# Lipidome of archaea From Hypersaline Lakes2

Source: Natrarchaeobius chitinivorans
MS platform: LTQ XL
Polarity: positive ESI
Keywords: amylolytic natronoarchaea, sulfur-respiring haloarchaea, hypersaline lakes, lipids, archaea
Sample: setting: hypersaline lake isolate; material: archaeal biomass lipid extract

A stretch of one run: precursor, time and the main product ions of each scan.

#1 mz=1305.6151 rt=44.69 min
```
389.310(21)
911.674(33)
979.792(35)
1088.851(26)
1089.903(27)
1091.854(28)
1092.952(29)
1100.983(61)
1149.185(18)
1157.784(30)
1168.027(34)
1169.799(40)
1172.721(23)
1182.025(26)
1199.922(37)
1201.860(33)
1222.592(21)
1231.349(33)
1237.447(56)
1244.702(28)
1248.695(29)
1250.158(31)
1252.857(37)
1285.137(23)
1285.852(100)
1287.851(31)
1293.166(21)
1304.110(67)
```

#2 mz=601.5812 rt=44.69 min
```
133.066(2)
221.267(2)
229.789(2)
251.726(4)
273.885(5)
295.884(3)
317.725(2)
341.751(4)
357.286(4)
364.011(5)
385.913(5)
406.394(2)
472.253(2)
480.834(16)
481.546(13)
540.056(2)
548.937(3)
549.718(3)
571.232(6)
583.157(2)
584.289(3)
585.167(3)
593.099(100)
593.818(38)
```

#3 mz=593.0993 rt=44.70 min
```
133.091(13)
177.078(18)
199.188(10)
221.152(31)
229.749(14)
243.298(15)
251.752(22)
265.119(13)
273.704(23)
283.099(6)
295.783(8)
309.314(9)
313.385(12)
317.850(8)
319.801(19)
341.752(31)
342.385(7)
353.230(7)
357.257(16)
363.818(28)
385.909(18)
472.539(33)
480.826(100)
481.475(46)
526.958(6)
549.163(36)
571.240(18)
577.377(5)
```

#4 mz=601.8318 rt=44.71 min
```
251.789(3)
273.847(2)
295.692(2)
342.050(3)
363.988(3)
385.835(3)
406.256(3)
407.658(3)
480.905(10)
481.582(8)
548.943(3)
549.649(3)
571.134(4)
584.245(3)
593.207(100)
594.116(11)
```

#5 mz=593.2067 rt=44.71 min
```
177.011(8)
199.241(4)
221.224(18)
229.776(10)
243.138(6)
265.241(7)
273.695(13)
295.774(12)
309.293(5)
313.348(8)
317.670(4)
319.748(14)
341.881(25)
353.208(4)
357.341(12)
363.937(20)
385.776(10)
386.469(4)
407.730(7)
429.681(6)
436.710(6)
472.536(27)
481.010(100)
481.881(7)
540.014(4)
549.218(19)
570.973(15)
571.626(5)
```

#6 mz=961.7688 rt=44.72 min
```
291.103(7)
309.103(8)
681.437(17)
682.435(6)
807.781(100)
808.779(10)
869.681(60)
870.669(5)
925.634(4)
941.787(3)
943.671(91)
944.701(10)
```

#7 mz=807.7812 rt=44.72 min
```
173.188(3)
183.235(8)
185.043(2)
211.057(18)
225.278(3)
280.691(3)
338.725(3)
339.384(23)
355.370(7)
373.248(47)
374.284(3)
435.499(22)
452.762(3)
453.381(8)
509.475(15)
527.494(68)
635.492(4)
653.359(100)
654.100(3)
654.728(5)
733.567(58)
734.614(4)
789.791(15)
```

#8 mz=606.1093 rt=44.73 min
```
177.170(11)
221.071(13)
229.745(16)
265.216(10)
287.266(3)
309.128(6)
353.184(6)
354.361(4)
354.968(13)
376.957(15)
383.431(5)
397.408(4)
398.853(8)
420.977(7)
458.876(3)
480.986(100)
482.033(8)
485.875(3)
491.680(4)
520.538(3)
540.177(4)
550.610(3)
553.104(3)
562.276(11)
564.502(4)
583.987(9)
584.626(5)
591.246(4)
```

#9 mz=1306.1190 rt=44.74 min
```
732.861(13)
874.545(10)
1070.832(13)
1101.691(16)
1108.564(10)
1117.393(17)
1121.889(12)
1169.815(100)
1170.754(23)
1172.381(7)
1179.757(16)
1180.579(7)
1182.091(13)
1225.706(10)
1231.197(30)
1232.038(20)
1237.476(9)
1257.961(7)
1259.539(7)
1283.053(10)
1287.088(16)
1287.958(8)
1290.594(7)
1292.840(65)
1293.955(24)
1294.875(7)
1297.453(10)
1304.074(11)
```

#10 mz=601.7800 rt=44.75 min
```
133.100(2)
177.152(3)
221.270(2)
273.800(5)
295.863(3)
313.342(3)
317.898(3)
320.010(2)
341.966(5)
357.192(3)
364.021(6)
385.783(3)
406.369(3)
472.502(3)
480.836(17)
481.570(13)
549.195(6)
550.286(2)
571.317(4)
583.791(2)
584.686(4)
592.976(100)
593.668(50)
```

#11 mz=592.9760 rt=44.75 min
```
133.175(14)
177.182(20)
199.240(8)
221.130(33)
229.769(31)
251.724(32)
265.254(10)
295.788(13)
309.316(10)
313.221(19)
319.823(23)
339.944(6)
341.926(46)
353.318(5)
357.382(15)
363.708(29)
385.763(13)
397.351(6)
407.892(9)
419.440(5)
436.780(7)
472.388(31)
481.006(100)
549.030(24)
549.876(8)
564.638(5)
570.977(15)
571.616(7)
```

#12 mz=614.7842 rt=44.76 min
```
177.194(3)
221.269(4)
251.748(5)
265.187(3)
295.785(6)
317.748(4)
339.393(4)
376.993(7)
383.305(4)
398.981(6)
406.407(5)
420.855(6)
442.690(3)
472.260(3)
481.058(45)
482.000(6)
562.192(6)
579.645(3)
583.917(3)
584.672(4)
591.589(3)
595.280(2)
597.371(7)
598.350(4)
603.866(6)
604.815(6)
605.947(100)
606.710(44)
```

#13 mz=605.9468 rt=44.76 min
```
133.179(9)
177.103(10)
221.248(15)
239.263(3)
243.186(7)
251.759(12)
265.278(5)
273.719(16)
309.225(5)
353.311(7)
354.902(11)
377.001(9)
383.245(8)
398.947(5)
420.701(3)
437.102(6)
450.386(3)
458.813(3)
472.486(24)
480.998(100)
481.937(4)
492.346(4)
559.407(3)
562.251(8)
564.427(6)
583.890(7)
584.637(4)
591.565(8)
```

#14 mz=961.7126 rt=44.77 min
```
291.062(7)
309.207(7)
681.484(34)
682.487(12)
807.718(100)
808.742(8)
869.043(2)
869.660(57)
870.698(5)
925.651(4)
941.740(7)
943.635(86)
944.726(7)
```

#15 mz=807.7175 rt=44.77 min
```
173.085(8)
183.086(8)
211.154(23)
225.266(3)
319.347(3)
338.769(4)
354.976(4)
357.286(41)
373.403(44)
435.651(16)
453.501(5)
509.547(35)
527.555(54)
528.419(4)
633.571(3)
635.719(6)
653.517(100)
654.416(2)
733.734(63)
789.708(18)
790.686(4)
```

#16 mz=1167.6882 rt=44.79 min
```
265.186(32)
267.303(25)
309.248(100)
313.324(52)
353.423(44)
357.425(54)
397.290(29)
485.434(35)
486.380(20)
529.440(77)
573.441(55)
617.498(22)
619.508(19)
621.372(29)
661.343(31)
690.262(20)
727.586(30)
753.267(23)
793.501(39)
859.604(38)
943.708(58)
944.588(31)
1017.724(25)
1035.784(80)
1079.862(95)
1123.764(42)
1149.771(19)
1165.070(23)
```

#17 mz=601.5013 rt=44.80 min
```
133.154(2)
177.199(3)
221.218(3)
229.816(3)
265.287(3)
295.860(5)
313.322(3)
317.841(2)
319.722(2)
342.006(8)
357.294(3)
364.062(8)
385.716(3)
386.445(3)
408.349(2)
451.695(2)
481.083(34)
482.028(4)
539.894(2)
549.162(7)
571.189(6)
583.176(3)
584.509(5)
592.981(100)
593.690(44)
```

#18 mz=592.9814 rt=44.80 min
```
177.136(13)
199.194(12)
221.246(27)
243.235(8)
251.772(19)
265.240(14)
273.784(17)
309.224(5)
313.288(17)
319.901(16)
341.872(39)
353.169(5)
357.381(16)
363.668(15)
385.894(18)
407.877(10)
419.420(9)
451.769(5)
459.108(9)
472.327(22)
473.028(6)
481.036(100)
481.977(10)
539.916(4)
548.856(11)
549.561(13)
564.454(6)
570.999(17)
```

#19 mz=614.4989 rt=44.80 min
```
133.149(6)
177.067(3)
231.276(3)
251.831(12)
265.210(5)
295.754(9)
317.664(7)
339.310(10)
354.748(4)
377.020(10)
383.188(5)
398.810(6)
406.379(6)
420.666(4)
443.024(4)
472.557(5)
481.039(65)
482.066(8)
509.035(3)
562.235(8)
584.005(4)
584.741(5)
597.626(6)
603.599(17)
604.815(8)
605.906(100)
606.562(35)
607.224(8)
```

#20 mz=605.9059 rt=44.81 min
```
133.172(9)
177.169(13)
199.196(8)
221.270(17)
242.936(3)
251.760(12)
265.235(5)
309.250(4)
317.737(4)
327.697(4)
339.329(7)
353.149(6)
354.918(8)
374.724(4)
376.783(17)
377.434(6)
397.383(6)
421.311(6)
437.405(3)
472.339(22)
473.136(6)
480.917(100)
482.059(3)
491.536(19)
559.382(4)
562.068(19)
584.197(15)
594.812(3)
```

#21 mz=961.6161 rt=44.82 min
```
291.084(5)
309.153(10)
527.478(2)
663.355(3)
681.429(45)
682.412(19)
683.599(2)
805.584(2)
807.767(100)
808.828(8)
869.610(55)
870.569(6)
925.693(2)
941.120(3)
941.793(9)
943.670(88)
944.721(10)
```

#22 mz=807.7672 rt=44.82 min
```
179.148(3)
181.798(3)
183.212(5)
197.190(10)
211.213(25)
340.384(3)
373.375(70)
435.401(17)
453.300(7)
454.322(2)
491.492(2)
509.618(13)
527.437(82)
528.629(2)
635.466(6)
636.852(4)
653.650(100)
654.714(4)
733.717(89)
734.618(7)
789.662(12)
```

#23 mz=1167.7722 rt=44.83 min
```
265.185(57)
309.316(81)
313.226(73)
353.297(100)
397.451(93)
441.291(46)
485.295(22)
529.393(69)
531.550(22)
533.438(28)
573.421(22)
575.448(29)
577.413(29)
617.555(41)
620.994(25)
661.661(31)
665.543(25)
705.512(45)
749.639(56)
793.533(28)
841.502(37)
943.690(80)
944.570(37)
947.734(51)
1079.532(55)
1123.824(68)
1124.851(72)
1165.136(45)
```

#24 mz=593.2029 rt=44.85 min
```
133.095(7)
177.170(12)
199.144(8)
221.204(15)
243.159(7)
251.795(20)
265.271(9)
273.694(10)
295.843(9)
309.306(5)
313.347(10)
317.813(7)
319.910(12)
341.763(20)
353.243(3)
357.234(11)
361.707(3)
363.957(23)
406.165(3)
407.729(6)
429.815(4)
472.363(17)
473.076(4)
480.970(100)
549.131(7)
564.553(3)
571.278(16)
584.568(4)
```

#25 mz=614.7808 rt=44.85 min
```
133.131(4)
177.157(3)
231.123(3)
251.795(8)
265.114(4)
296.319(2)
317.734(4)
339.172(3)
340.045(4)
354.780(3)
376.948(7)
398.899(6)
406.474(4)
420.956(3)
472.250(3)
472.924(3)
481.140(42)
482.045(6)
562.143(5)
579.760(3)
584.018(5)
595.131(2)
597.276(6)
603.543(2)
604.220(7)
605.906(100)
606.701(45)
607.558(3)
```

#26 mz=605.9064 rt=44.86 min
```
133.166(5)
177.192(9)
199.157(3)
207.758(10)
221.192(10)
239.248(3)
251.751(12)
273.910(12)
309.284(3)
318.077(4)
339.416(9)
353.319(5)
354.989(11)
374.814(4)
376.891(9)
383.336(5)
396.827(3)
398.766(5)
428.484(3)
458.796(4)
472.297(23)
473.153(3)
481.040(100)
481.974(5)
491.442(5)
562.259(12)
584.057(19)
591.603(4)
```

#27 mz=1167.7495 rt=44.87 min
```
265.153(16)
309.142(50)
313.373(41)
353.249(37)
355.435(24)
357.318(100)
397.250(26)
441.337(67)
445.496(18)
485.529(63)
529.249(48)
533.463(16)
573.362(88)
617.341(60)
683.463(16)
709.405(17)
753.324(21)
793.415(36)
797.797(22)
815.866(20)
859.776(19)
881.621(24)
903.888(17)
943.653(48)
944.684(17)
1079.607(60)
1123.800(90)
1124.803(18)
```

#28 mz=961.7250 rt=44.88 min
```
291.173(6)
309.157(10)
401.159(2)
681.440(50)
682.424(26)
683.524(3)
733.701(2)
807.654(100)
808.699(22)
869.680(63)
870.765(11)
925.544(5)
941.732(16)
943.191(22)
943.806(76)
944.814(19)
```

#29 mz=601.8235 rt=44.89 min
```
177.074(3)
221.169(2)
251.836(4)
313.269(2)
317.851(2)
320.097(2)
341.784(3)
357.303(2)
364.016(6)
385.924(7)
407.683(4)
429.855(2)
481.050(26)
482.013(4)
549.216(4)
571.144(4)
583.213(3)
584.466(3)
585.368(2)
592.980(100)
593.672(56)
594.690(3)
```

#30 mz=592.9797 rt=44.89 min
```
133.126(11)
177.162(11)
199.205(9)
229.786(17)
243.094(9)
252.314(5)
265.240(12)
295.863(11)
309.200(10)
313.352(14)
317.807(6)
319.735(13)
339.758(5)
341.814(26)
353.268(8)
357.174(14)
363.963(23)
383.702(4)
386.278(5)
408.222(4)
428.064(6)
436.807(6)
472.423(26)
480.974(100)
549.184(20)
571.050(18)
571.717(4)
576.804(4)
```

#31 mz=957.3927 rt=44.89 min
```
235.013(5)
401.182(12)
678.666(6)
679.310(3)
937.288(3)
937.905(9)
938.997(19)
939.729(100)
940.819(4)
954.733(3)
955.832(5)
```

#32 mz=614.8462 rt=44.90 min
```
133.152(2)
221.241(3)
251.844(4)
273.829(5)
317.741(2)
339.421(3)
354.733(2)
376.779(3)
383.368(3)
398.958(4)
421.108(3)
472.377(2)
481.103(26)
481.994(5)
562.040(3)
567.008(2)
579.534(3)
584.262(4)
595.253(3)
597.443(4)
604.142(8)
605.370(11)
606.255(100)
```

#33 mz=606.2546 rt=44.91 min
```
133.151(10)
177.197(11)
207.824(7)
221.201(18)
243.288(13)
250.770(5)
251.787(16)
265.269(11)
273.720(16)
283.279(4)
295.776(13)
353.152(8)
355.006(11)
376.822(12)
383.273(6)
398.959(11)
436.830(4)
459.103(5)
472.209(14)
473.121(6)
481.079(100)
491.717(5)
561.999(10)
564.472(5)
573.603(4)
584.034(6)
584.705(5)
591.507(7)
```

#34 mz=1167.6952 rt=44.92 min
```
309.311(25)
353.350(53)
355.310(31)
357.203(92)
397.337(55)
441.286(31)
485.453(41)
529.622(20)
533.616(20)
573.461(77)
617.206(26)
661.672(38)
665.274(20)
705.685(23)
749.694(20)
753.560(34)
841.484(21)
859.652(22)
903.833(21)
930.930(28)
943.744(56)
944.659(25)
947.583(42)
1017.563(33)
1061.770(22)
1079.789(64)
1123.831(100)
1146.981(45)
```

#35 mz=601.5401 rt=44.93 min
```
133.133(3)
177.074(2)
221.249(3)
229.872(3)
251.884(4)
265.238(2)
273.764(5)
295.807(5)
317.811(3)
319.977(2)
341.983(7)
357.213(4)
364.032(7)
385.928(6)
406.324(4)
407.720(5)
472.176(2)
481.096(32)
482.030(4)
549.228(6)
571.718(2)
583.265(2)
584.348(3)
592.968(100)
593.645(45)
```

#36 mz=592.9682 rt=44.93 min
```
177.191(11)
207.791(10)
221.161(15)
265.220(6)
273.826(8)
295.690(4)
309.335(4)
313.346(6)
319.885(14)
341.976(22)
353.291(5)
357.281(9)
363.727(14)
364.434(3)
385.834(10)
386.450(5)
397.430(4)
408.075(3)
436.697(3)
463.552(3)
472.388(23)
473.157(8)
481.022(100)
482.014(3)
548.852(15)
564.562(4)
571.183(18)
577.245(2)
```

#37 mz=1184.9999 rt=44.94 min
```
265.253(4)
309.238(7)
313.311(5)
353.366(4)
357.283(5)
397.342(3)
441.322(3)
485.463(4)
529.396(3)
573.462(5)
617.491(4)
661.404(3)
705.570(3)
749.518(3)
753.512(2)
837.567(2)
943.677(3)
944.531(2)
1079.724(2)
1167.797(100)
1168.778(53)
1169.863(11)
```

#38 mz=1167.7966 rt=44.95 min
```
309.245(49)
313.326(100)
353.226(50)
357.414(43)
397.284(92)
441.322(62)
442.321(26)
529.331(52)
551.445(32)
573.456(37)
574.498(42)
661.624(51)
665.539(48)
705.638(29)
749.555(28)
753.580(92)
771.803(21)
793.403(27)
841.139(22)
855.537(31)
885.585(54)
929.754(33)
943.720(55)
974.042(31)
991.815(35)
1079.699(42)
1123.639(31)
1124.730(46)
```

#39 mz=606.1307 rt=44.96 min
```
177.094(8)
221.263(18)
243.179(5)
251.200(4)
251.840(11)
265.298(6)
294.798(5)
295.681(4)
332.905(4)
339.292(5)
353.223(11)
354.718(11)
362.005(6)
377.052(11)
383.402(10)
397.261(6)
398.797(5)
414.746(3)
418.872(4)
420.860(5)
437.042(5)
472.470(13)
481.072(100)
481.933(4)
491.837(6)
562.068(15)
584.244(5)
591.603(6)
```

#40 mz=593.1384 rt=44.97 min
```
133.131(11)
177.190(14)
207.792(6)
221.214(22)
243.309(8)
251.836(18)
265.153(7)
273.823(15)
295.699(10)
309.315(6)
313.248(8)
319.871(9)
341.824(21)
353.232(6)
357.270(13)
363.737(18)
386.000(10)
407.729(9)
419.442(4)
428.347(4)
430.116(3)
436.655(5)
472.417(14)
481.007(100)
482.043(5)
549.076(18)
571.138(22)
584.389(4)
```

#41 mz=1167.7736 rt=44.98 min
```
265.216(31)
309.296(30)
353.259(50)
397.322(42)
425.207(32)
441.293(64)
485.402(61)
529.430(43)
573.555(28)
617.402(44)
661.411(86)
709.381(25)
710.253(31)
771.624(32)
793.536(34)
881.769(45)
885.579(26)
903.663(34)
943.578(100)
944.534(43)
991.517(46)
1036.170(41)
1062.059(37)
1079.847(74)
1080.970(40)
1120.061(38)
1123.807(49)
1125.049(44)
```

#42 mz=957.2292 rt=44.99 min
```
235.063(5)
247.141(2)
401.219(10)
679.013(4)
936.908(3)
937.680(8)
938.900(15)
939.840(100)
954.763(6)
```

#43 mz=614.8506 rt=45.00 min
```
177.226(2)
221.275(4)
231.293(3)
273.832(6)
295.924(4)
354.932(4)
377.084(5)
383.442(2)
398.769(3)
405.951(2)
420.806(4)
472.563(3)
481.057(35)
482.024(5)
562.168(6)
567.098(2)
579.704(5)
584.276(5)
595.049(5)
596.230(2)
597.371(6)
603.862(7)
604.896(8)
606.114(100)
607.163(12)
```

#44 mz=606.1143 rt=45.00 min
```
177.172(15)
221.098(15)
228.797(3)
229.743(11)
265.213(11)
273.855(12)
284.276(5)
309.284(3)
316.845(3)
317.670(5)
338.974(4)
353.179(10)
354.959(16)
376.861(8)
383.457(4)
398.753(12)
420.891(4)
458.831(5)
472.331(16)
481.056(100)
481.961(4)
491.966(13)
550.646(3)
559.245(4)
562.139(9)
563.530(4)
584.118(9)
591.538(6)
```

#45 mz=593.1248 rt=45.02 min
```
133.173(14)
221.197(20)
239.140(4)
243.189(7)
251.767(25)
265.143(8)
274.323(3)
309.319(6)
313.368(16)
319.809(13)
339.734(3)
341.932(32)
353.201(7)
357.262(12)
363.876(33)
385.694(9)
397.263(5)
407.809(10)
436.390(6)
472.533(36)
481.027(100)
481.987(6)
524.524(3)
539.631(3)
549.096(20)
564.453(5)
571.222(16)
577.259(4)
```

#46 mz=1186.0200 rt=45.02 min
```
265.318(3)
309.314(5)
353.431(4)
357.242(6)
397.276(4)
399.435(2)
441.346(2)
485.349(4)
529.316(5)
573.444(2)
617.467(3)
661.372(4)
705.526(2)
749.463(2)
931.636(2)
943.714(3)
1079.811(3)
1123.709(3)
1167.758(100)
1168.789(55)
1169.785(20)
1170.839(2)
1182.994(2)
```

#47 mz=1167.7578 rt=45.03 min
```
265.166(78)
309.351(100)
313.219(35)
353.368(50)
357.199(53)
397.405(52)
441.380(28)
485.365(70)
529.294(40)
573.534(57)
617.505(47)
661.635(41)
705.382(59)
749.398(27)
793.392(28)
794.707(34)
841.392(35)
859.842(29)
903.687(28)
929.598(32)
943.655(82)
944.693(92)
947.580(40)
991.790(40)
1061.743(53)
1079.766(44)
1080.841(29)
1123.829(48)
```

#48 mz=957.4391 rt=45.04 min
```
235.127(4)
383.163(2)
401.159(13)
678.978(4)
937.725(10)
939.670(100)
940.885(4)
955.722(2)
```

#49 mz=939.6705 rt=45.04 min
```
217.177(30)
229.185(8)
235.099(35)
323.254(11)
337.334(26)
339.019(5)
357.089(6)
435.230(36)
460.469(6)
494.448(8)
505.453(19)
506.498(5)
515.416(14)
571.444(100)
572.235(15)
585.458(12)
589.473(58)
626.656(11)
641.467(39)
659.351(29)
683.394(15)
719.578(6)
822.837(7)
892.803(5)
905.695(5)
920.125(18)
920.883(9)
937.784(46)
```

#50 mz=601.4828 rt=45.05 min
```
133.084(3)
177.167(2)
221.273(3)
229.855(2)
251.726(5)
309.298(2)
313.354(3)
317.846(2)
341.721(3)
357.182(3)
363.944(7)
385.800(5)
386.422(2)
407.776(5)
429.772(2)
472.228(2)
473.303(2)
481.083(32)
481.997(5)
540.031(3)
549.273(5)
571.213(6)
583.174(2)
584.287(4)
585.317(2)
592.996(100)
593.689(45)
```

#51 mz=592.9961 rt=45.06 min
```
199.174(6)
207.799(5)
221.178(21)
243.287(5)
265.221(12)
273.758(17)
295.763(7)
309.232(6)
313.330(11)
319.926(16)
341.839(33)
353.083(7)
357.424(9)
363.761(18)
385.730(9)
386.459(4)
397.323(5)
407.664(7)
419.490(6)
428.132(6)
459.020(6)
481.062(100)
481.855(5)
548.908(13)
549.671(6)
564.515(4)
570.961(19)
571.701(3)
```
